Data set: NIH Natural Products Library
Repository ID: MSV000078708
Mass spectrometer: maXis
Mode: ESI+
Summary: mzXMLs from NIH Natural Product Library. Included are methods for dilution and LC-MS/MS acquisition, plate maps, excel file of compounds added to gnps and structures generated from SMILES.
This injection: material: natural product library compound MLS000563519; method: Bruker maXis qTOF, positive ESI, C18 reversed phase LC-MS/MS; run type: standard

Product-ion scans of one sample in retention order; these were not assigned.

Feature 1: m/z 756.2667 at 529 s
146.966	156
256.133	300
352.921	175
355.093	165
416.079	165
420.169	162
584.381	208
643.274	156
673.457	156
685.434	999
686.442	705
687.420	414
711.377	205
712.389	193

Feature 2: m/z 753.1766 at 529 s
158.921	214
292.173	207
369.457	211
473.063	233
532.273	265
685.434	999
686.431	487
687.458	360
695.355	301
709.359	298
709.376	222
709.392	272
710.373	327
711.380	272

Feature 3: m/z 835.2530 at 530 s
118.967	116
138.064	97
172.111	147
172.152	120
173.078	999
175.123	135
176.132	95
226.952	229
269.203	101
607.413	95
685.437	166
686.429	128
831.565	111
832.581	147

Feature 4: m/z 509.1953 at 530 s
128.137	609
133.087	609
151.976	546
270.197	562
365.179	546
371.160	999
387.244	656
397.242	671
398.237	733
491.568	546
494.498	624
507.233	890
507.320	733
507.360	733

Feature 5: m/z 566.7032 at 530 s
122.094	295
158.965	352
206.027	317
226.954	999
243.840	387
282.277	401
305.153	302
313.272	373
343.082	302
486.810	422
525.294	274
541.029	387
563.382	823
564.379	563

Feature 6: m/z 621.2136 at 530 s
147.079	381
226.950	453
243.937	582
320.867	381
357.159	316
451.184	359
476.267	323
537.807	359
584.871	352
585.887	402
613.594	316
618.262	345
619.428	999
619.477	618

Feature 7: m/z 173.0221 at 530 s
143.062	348
144.078	495
145.077	999
146.063	358
146.089	192
156.081	431
158.102	302
158.924	330
159.096	926
160.120	422
170.103	522

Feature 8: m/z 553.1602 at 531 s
129.992	111
216.933	111
235.051	121
296.157	121
298.344	218
441.214	173
497.277	999
498.283	332
509.257	103
548.401	105
550.628	518
550.676	121
551.372	159
551.629	236

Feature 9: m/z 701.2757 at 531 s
158.962	561
189.109	322
226.953	999
311.300	416
320.150	583
321.149	416
347.194	355
431.279	322
459.327	489
589.384	411
590.385	377
591.389	327
640.451	350
699.592	350

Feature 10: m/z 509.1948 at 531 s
107.084	829
116.059	813
154.977	728
204.095	609
284.143	931
303.858	813
358.160	660
371.157	999
372.162	694
387.331	948
397.233	643
469.313	813
506.323	931
506.776	694

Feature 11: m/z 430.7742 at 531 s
136.093	543
151.150	608
158.963	456
182.974	293
200.038	478
226.958	999
273.048	402
280.278	369
309.282	337
311.294	575
360.197	358
395.074	358
415.718	337
428.286	337

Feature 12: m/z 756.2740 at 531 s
151.072	407
179.150	407
226.952	576
274.136	500
286.018	508
348.999	457
372.862	423
472.259	627
673.454	500
685.437	542
686.442	999
687.428	466
726.002	407
753.591	398

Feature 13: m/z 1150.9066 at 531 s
193.896	455
223.063	535
226.951	999
243.947	428
258.097	491
265.961	633
267.007	526
307.980	410
341.026	446
343.024	455
356.087	428
509.364	553
518.230	482
685.442	482

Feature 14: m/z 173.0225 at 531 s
131.063	349
131.081	428
145.083	602
147.094	341
148.112	674
155.071	278
156.085	436
157.090	380
158.097	309
159.090	999
160.101	285
171.099	341

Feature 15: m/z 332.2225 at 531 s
120.968	420
240.268	999
241.281	467
282.782	373
299.182	103
302.053	261
315.188	476

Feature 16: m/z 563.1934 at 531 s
122.098	521
134.108	393
158.969	581
226.949	786
241.206	367
252.877	367
258.110	401
260.173	376
281.292	478
293.143	367
394.343	512
475.265	367
561.349	435
561.390	999

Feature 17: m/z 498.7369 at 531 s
122.094	380
135.073	354
158.962	999
158.994	292
172.116	893
173.115	292
226.938	416
286.031	327
322.899	362
345.220	371
366.141	389
496.324	327
496.395	300
497.225	310

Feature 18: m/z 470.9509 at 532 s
95.097	137
116.054	399
117.058	155
128.143	181
170.997	149
172.116	999
173.118	137
174.107	256
268.035	134
269.965	146
270.024	146
342.268	149
468.300	155
469.322	262

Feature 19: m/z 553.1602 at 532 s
216.923	524
283.278	312
298.349	843
332.809	362
417.314	312
441.217	556
464.312	306
497.277	999
498.286	593
499.348	306
538.518	325
550.294	306
550.622	955
551.628	856

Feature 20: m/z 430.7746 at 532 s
137.133	458
149.017	375
158.960	999
161.023	447
183.047	593
184.885	510
226.960	500
284.142	375
309.280	291
311.291	926
371.158	343
375.194	427
392.195	447
416.323	312

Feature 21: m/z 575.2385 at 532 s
129.994	400
135.007	416
149.022	391
243.946	391
341.414	383
371.155	566
441.220	400
458.749	416
463.303	999
464.311	466
465.309	533
501.485	391
572.276	408
573.405	574

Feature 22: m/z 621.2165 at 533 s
129.987	547
144.927	434
156.176	469
158.968	999
177.007	443
180.006	391
184.891	374
227.971	408
265.967	443
340.371	382
538.453	417
583.409	391
618.412	417
619.424	747

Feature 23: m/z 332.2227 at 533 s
116.061	641
145.894	53
172.111	315
184.231	252
211.031	337
217.082	358
240.268	999
257.116	452
287.133	473
291.705	53
303.195	326
304.159	431

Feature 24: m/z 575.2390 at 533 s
179.112	192
227.181	188
248.217	192
306.193	222
351.185	316
352.173	358
372.175	290
449.258	184
463.302	999
464.294	371
505.326	209
506.345	192
573.465	184
573.499	192

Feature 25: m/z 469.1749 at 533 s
95.063	130
116.054	287
118.046	145
129.982	151
172.116	999
173.118	284
173.198	151
285.980	136
286.041	142
298.338	187
329.174	272
343.178	160
466.526	151
467.322	139

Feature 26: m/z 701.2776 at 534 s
101.056	359
104.991	352
158.961	711
216.926	443
222.163	366
226.746	352
226.952	999
227.958	366
301.154	352
320.111	415
362.927	478
488.295	338
589.374	950
591.377	352

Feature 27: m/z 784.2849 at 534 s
107.075	301
122.097	999
152.074	214
158.960	301
226.952	407
244.170	185
291.102	203
305.147	323
311.930	196
675.427	189
693.473	193
781.145	222
782.192	196
782.523	243

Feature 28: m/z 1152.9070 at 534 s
243.800	138
270.976	176
300.053	154
354.894	141
371.119	141
375.094	150
405.847	157
430.101	150
449.135	154
528.839	147
573.151	154
630.830	147
810.503	147
1151.271	999

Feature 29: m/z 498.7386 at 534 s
95.102	359
129.987	229
151.148	229
158.962	999
172.113	255
178.969	235
224.949	248
226.950	450
295.010	268
314.174	300
327.197	255
483.307	261
495.299	294
496.843	268

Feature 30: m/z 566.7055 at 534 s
153.070	228
158.962	999
226.951	565
239.111	184
310.302	180
344.137	162
371.166	197
451.293	162
455.909	267
477.210	180
497.334	193
563.383	749
564.379	469
564.820	197

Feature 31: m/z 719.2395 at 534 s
135.004	476
137.894	513
153.055	486
226.956	999
243.936	486
265.075	742
274.717	476
279.126	486
284.269	467
412.248	523
423.208	531
490.805	577
607.327	577
659.461	696

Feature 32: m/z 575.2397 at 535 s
126.091	256
129.992	421
197.124	248
246.977	248
252.772	252
295.178	369
318.075	252
351.174	717
371.153	322
445.286	235
463.304	999
464.298	287
573.327	348
573.386	343

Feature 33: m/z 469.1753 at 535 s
116.053	249
128.143	141
129.992	120
130.985	114
158.964	114
172.116	999
173.117	111
286.034	155
295.089	155
329.168	193
330.186	114
361.240	144
365.227	126
467.250	126

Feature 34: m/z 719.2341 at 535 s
158.961	829
176.031	377
221.157	451
226.949	999
243.944	407
245.188	370
276.135	355
323.149	400
552.309	437
607.351	718
716.009	392
716.515	459
716.797	377
717.541	363

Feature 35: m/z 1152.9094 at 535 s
226.949	137
227.956	163
243.952	123
244.930	123
265.954	126
280.994	123
336.925	137
344.016	126
355.069	180
465.224	129
498.898	135
498.928	152
507.180	137
1151.277	999

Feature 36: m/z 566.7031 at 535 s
122.093	337
158.961	543
160.978	293
181.043	337
226.954	999
253.266	331
277.854	337
352.245	393
364.271	400
469.309	481
483.369	337
532.875	293
563.377	743
564.385	387

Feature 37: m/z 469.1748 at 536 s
95.038	167
108.964	167
116.055	321
128.147	177
129.986	516
155.093	195
171.899	177
172.116	999
180.137	172
191.983	237
208.072	274
232.128	293
247.929	177
329.169	186

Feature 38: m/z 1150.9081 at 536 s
148.132	637
152.060	650
158.959	675
197.978	662
226.957	999
243.950	625
266.996	650
281.038	612
285.011	662
341.009	650
360.036	737
430.080	712
504.110	874
813.756	612

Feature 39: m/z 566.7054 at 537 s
145.011	301
158.962	457
181.053	274
221.743	247
226.951	398
282.287	252
321.039	242
357.133	236
364.264	596
430.873	247
453.220	301
563.380	999
564.368	403
564.822	247

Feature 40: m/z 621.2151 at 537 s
95.046	999
107.969	980
173.070	832
175.121	980
213.120	851
214.906	814
226.949	999
309.333	814
358.371	943
362.054	980
417.038	814
546.022	943
618.956	814
619.409	980

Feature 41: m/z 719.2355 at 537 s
158.967	500
174.119	333
204.078	326
205.211	346
226.948	999
267.081	520
278.192	340
285.090	659
293.183	346
311.922	340
331.975	313
334.198	333
337.107	320
453.483	386

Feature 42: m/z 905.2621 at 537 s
158.966	276
220.805	300
226.952	500
257.119	581
265.954	385
280.051	286
285.105	561
321.142	428
362.925	300
430.918	476
845.545	428
901.609	362
902.596	999
903.585	452

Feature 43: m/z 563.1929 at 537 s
158.963	999
172.048	465
252.880	511
275.005	511
281.282	500
282.307	420
283.285	477
288.007	420
294.204	454
476.346	477
531.379	556
560.372	488
560.879	454
561.403	511

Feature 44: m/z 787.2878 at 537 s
122.098	382
158.971	268
226.951	999
275.150	272
277.163	507
279.081	363
362.926	349
439.208	277
615.396	296
705.530	301
727.522	640
728.512	272
783.670	287
785.516	430

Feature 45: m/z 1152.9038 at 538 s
226.949	275
265.960	165
281.059	177
298.924	169
301.251	220
371.875	177
374.101	169
432.080	173
474.814	165
580.884	185
745.773	177
788.105	220
886.794	165
1151.282	999

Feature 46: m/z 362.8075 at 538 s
158.960	932
161.038	266
186.122	433
226.947	999
248.139	244
278.126	577
288.267	366
348.144	300
361.256	377

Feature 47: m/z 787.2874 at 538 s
107.970	706
122.098	999
144.088	488
158.972	759
222.102	368
226.950	954
238.134	383
285.103	368
305.150	496
336.921	383
705.519	518
708.519	428
727.515	661
728.513	661

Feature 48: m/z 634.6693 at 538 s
107.963	242
129.980	237
133.101	265
200.097	218
210.075	218
226.952	999
227.956	205
283.244	228
372.325	200
389.202	242
521.324	232
523.859	205
569.295	205
616.048	251

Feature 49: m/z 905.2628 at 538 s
226.952	350
286.173	260
296.163	286
303.120	273
331.117	250
342.184	310
362.927	456
364.934	270
371.162	296
406.182	266
731.448	233
845.534	243
902.590	999
903.598	793

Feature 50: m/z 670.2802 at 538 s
107.963	403
217.144	251
233.985	255
265.966	260
283.267	349
311.294	999
334.134	237
334.163	408
446.251	659
467.065	215
558.372	242
584.881	255
587.778	224
668.438	220

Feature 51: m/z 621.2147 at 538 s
197.978	474
216.926	388
226.957	448
287.150	405
311.282	448
335.337	413
340.361	500
359.355	474
512.433	396
517.383	439
617.463	405
618.367	422
618.419	543
619.432	999

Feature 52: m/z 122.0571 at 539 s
103.954	93
105.868	306
106.066	852
107.072	999
108.071	218
120.077	186

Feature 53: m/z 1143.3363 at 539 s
163.116	326
219.175	999
226.949	940
281.068	374
299.067	379
355.068	588
359.031	619
371.097	379
429.092	385
430.075	326
430.909	390
554.345	353
647.347	347
731.413	288

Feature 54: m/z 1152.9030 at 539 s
226.952	336
265.967	184
281.058	172
287.005	200
318.877	196
343.009	188
376.074	296
406.949	180
447.901	176
525.130	180
527.353	176
575.776	176
1036.984	184
1151.276	999

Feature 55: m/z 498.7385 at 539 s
129.153	346
136.116	424
158.964	999
172.121	255
207.109	287
226.958	268
230.246	248
235.247	222
236.999	268
268.045	294
277.217	261
297.175	242
496.244	287
496.479	235

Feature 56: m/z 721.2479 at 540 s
97.028	749
193.085	544
222.088	397
226.952	786
243.938	690
244.979	441
267.082	910
268.080	514
279.156	595
342.161	500
347.187	397
654.703	470
659.461	492
719.470	999

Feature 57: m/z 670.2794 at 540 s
158.961	429
172.124	346
225.021	320
226.948	346
265.971	404
283.266	756
284.273	333
311.243	493
311.292	999
446.251	673
456.514	327
558.368	570
562.383	346
667.419	327

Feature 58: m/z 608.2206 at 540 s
129.991	424
197.966	452
283.266	792
299.030	490
321.356	434
335.059	763
405.210	518
443.012	434
469.330	622
499.539	471
513.424	490
574.864	603
605.415	999
606.388	886

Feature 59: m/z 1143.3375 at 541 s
108.947	489
163.111	344
219.179	999
220.180	558
226.952	517
256.950	351
285.007	627
301.062	427
355.067	599
430.908	510
563.228	448
572.851	365
866.526	379
974.924	351

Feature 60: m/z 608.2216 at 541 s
134.999	472
218.121	549
239.262	527
253.101	527
254.064	538
282.280	505
283.272	494
310.285	516
525.279	483
576.862	999
584.057	582
605.418	691
606.363	516
606.443	845

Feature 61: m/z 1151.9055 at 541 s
158.971	953
215.066	636
220.266	545
226.947	999
226.965	965
343.999	579
355.068	829
362.917	749
425.181	556
429.092	545
447.913	556
493.025	568
498.129	545
958.618	590

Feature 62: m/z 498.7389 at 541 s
101.070	208
158.962	999
207.900	262
216.914	235
226.951	475
266.113	192
268.169	208
352.106	198
365.158	171
431.371	208
457.346	166
458.322	176
496.833	224
497.210	240

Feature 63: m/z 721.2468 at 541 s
94.986	269
119.095	222
221.079	367
226.953	546
239.096	269
243.935	218
267.872	230
275.128	312
369.143	230
392.309	256
564.257	213
610.358	354
686.425	230
719.477	999

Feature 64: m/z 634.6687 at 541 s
129.991	184
151.182	193
158.965	727
205.045	206
226.951	999
291.346	197
294.863	219
294.940	197
302.869	184
311.289	232
364.918	197
372.170	250
573.399	254
602.346	206

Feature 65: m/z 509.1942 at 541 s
116.048	440
130.155	477
142.938	431
155.058	467
172.118	394
300.001	394
368.248	394
371.165	449
397.227	999
400.244	412
469.343	394
474.327	422
506.345	852
507.325	440

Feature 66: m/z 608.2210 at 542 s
129.987	326
134.997	314
227.959	512
281.281	320
301.028	391
333.068	301
357.072	365
405.238	378
515.256	275
538.379	288
553.385	333
605.424	435
606.385	467
606.429	999

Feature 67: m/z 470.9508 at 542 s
107.082	154
116.052	453
118.046	210
128.142	142
129.990	275
172.116	999
175.949	174
208.078	138
224.045	142
268.016	138
288.030	202
296.026	146
469.231	154
469.368	222

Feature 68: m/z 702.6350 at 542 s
100.011	106
121.999	119
156.953	124
158.962	732
226.952	999
226.986	104
362.770	132
362.924	137
430.910	135
566.013	139
632.862	109
669.142	122
669.462	235
671.961	111

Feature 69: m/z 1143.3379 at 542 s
226.949	999
266.978	597
300.064	609
343.016	597
355.066	597
359.019	634
363.950	670
373.086	646
426.693	767
430.915	840
498.907	889
534.079	597
610.925	609
801.661	634

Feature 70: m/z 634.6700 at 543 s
158.964	999
226.801	233
226.952	972
233.169	214
307.134	192
310.310	173
362.923	205
417.245	260
521.301	228
522.307	379
531.373	274
589.718	242
613.382	205
631.576	182

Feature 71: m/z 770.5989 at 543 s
94.965	81
108.085	98
126.066	94
158.965	132
216.915	215
226.780	87
226.951	999
227.951	83
294.935	83
362.921	281
371.207	85
497.122	85
561.344	81
735.470	89

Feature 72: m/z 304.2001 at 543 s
145.916	257
183.168	193
212.149	148
212.238	999
212.816	54
213.002	163
213.243	104
216.145	148
234.122	188
261.153	203

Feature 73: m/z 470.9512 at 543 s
116.055	999
129.989	179
138.873	167
172.118	931
174.123	191
182.956	143
197.969	175
249.165	179
255.969	143
286.028	155
329.170	179
455.184	155
467.840	251
469.322	183

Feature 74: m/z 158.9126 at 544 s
95.134	300
97.944	368
118.055	338
128.952	270
130.060	263
130.076	390
131.056	285
132.063	263
132.079	270
145.073	999
146.088	511
147.087	285
149.051	83

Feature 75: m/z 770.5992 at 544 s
99.093	117
153.973	91
158.964	581
226.953	999
252.877	106
262.209	98
280.161	86
362.929	193
371.151	86
372.167	80
414.291	93
416.230	87
430.910	137
498.891	93

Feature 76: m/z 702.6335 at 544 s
158.886	131
158.965	532
216.921	184
226.951	999
229.226	129
264.927	117
294.934	126
298.910	131
313.308	129
362.925	324
370.204	119
628.325	114
669.470	124
669.955	205

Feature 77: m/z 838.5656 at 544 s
144.889	101
158.962	360
177.070	101
226.952	999
228.956	91
294.936	93
349.241	110
362.926	255
364.885	110
421.399	103
430.913	223
498.899	143
616.770	93
702.414	99

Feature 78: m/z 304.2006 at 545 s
100.054	294
159.084	307
187.092	131
212.236	999
213.236	261
216.839	111
235.140	189
287.167	307
287.946	65
289.177	196

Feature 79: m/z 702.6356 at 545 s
158.886	82
158.965	484
173.023	82
226.952	999
227.959	144
320.188	95
362.338	89
362.919	160
430.909	136
495.841	84
576.426	98
619.411	89
661.437	84
669.951	118

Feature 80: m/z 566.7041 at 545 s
110.152	95
123.105	95
158.965	308
160.968	99
226.897	103
226.952	999
279.086	116
303.223	93
311.285	103
395.181	95
563.377	143
563.936	105
564.382	271
565.131	108

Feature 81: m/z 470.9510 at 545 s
106.050	215
116.054	511
128.144	296
158.969	285
172.115	999
173.117	290
190.046	354
213.953	343
217.114	226
242.986	238
258.145	267
287.824	226
385.297	250
388.267	250

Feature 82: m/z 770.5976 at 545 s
139.880	79
158.963	360
226.951	999
228.940	66
251.031	73
260.035	83
262.209	67
289.194	70
294.940	108
295.941	66
320.860	77
362.926	102
436.305	77
514.317	79

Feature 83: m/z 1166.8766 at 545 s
226.953	999
265.967	379
309.987	401
311.932	363
320.871	333
333.957	348
335.650	325
362.920	560
439.884	424
486.806	325
720.825	439
733.841	310
742.916	477
1120.995	318

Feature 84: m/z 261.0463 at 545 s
113.042	859
132.938	441
189.150	743
192.891	743
246.133	651
248.104	999
248.136	999
249.115	720

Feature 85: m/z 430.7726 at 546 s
102.091	171
140.010	150
158.964	999
167.144	167
168.880	150
197.066	171
226.952	244
243.722	146
244.074	154
259.987	184
311.294	437
312.293	193
330.261	296
361.221	197

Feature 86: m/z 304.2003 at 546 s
120.081	133
121.073	297
129.989	215
153.805	133
212.234	999
213.239	430
213.897	102
216.066	210
231.083	179
260.128	225
263.003	97
287.133	220
294.686	190
302.129	195

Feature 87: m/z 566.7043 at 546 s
129.992	128
136.047	140
137.919	131
138.177	185
158.894	147
158.966	424
159.132	140
159.964	144
226.952	999
282.287	140
563.369	364
564.385	191
564.570	128
565.161	128

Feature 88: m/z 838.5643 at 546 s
155.007	66
158.965	184
160.809	67
173.082	59
226.952	999
227.955	80
294.937	92
349.337	59
362.929	288
366.929	58
430.917	192
452.136	76
498.909	73
566.895	61

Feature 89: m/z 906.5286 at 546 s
149.017	109
152.003	116
158.962	518
226.951	999
227.957	237
276.932	130
311.296	207
349.125	170
359.182	105
362.930	388
407.196	109
430.915	330
431.913	105
655.976	118

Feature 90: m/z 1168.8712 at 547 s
158.964	283
226.951	999
265.977	197
294.938	249
295.079	197
301.223	201
311.942	232
352.880	210
362.918	206
487.258	214
488.881	197
497.109	223
559.860	232
566.899	223

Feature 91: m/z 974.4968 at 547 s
105.038	107
158.963	185
161.038	95
226.951	999
228.943	103
294.939	109
311.900	97
361.819	94
362.926	441
366.912	150
430.915	417
498.899	107
856.824	97
861.906	107
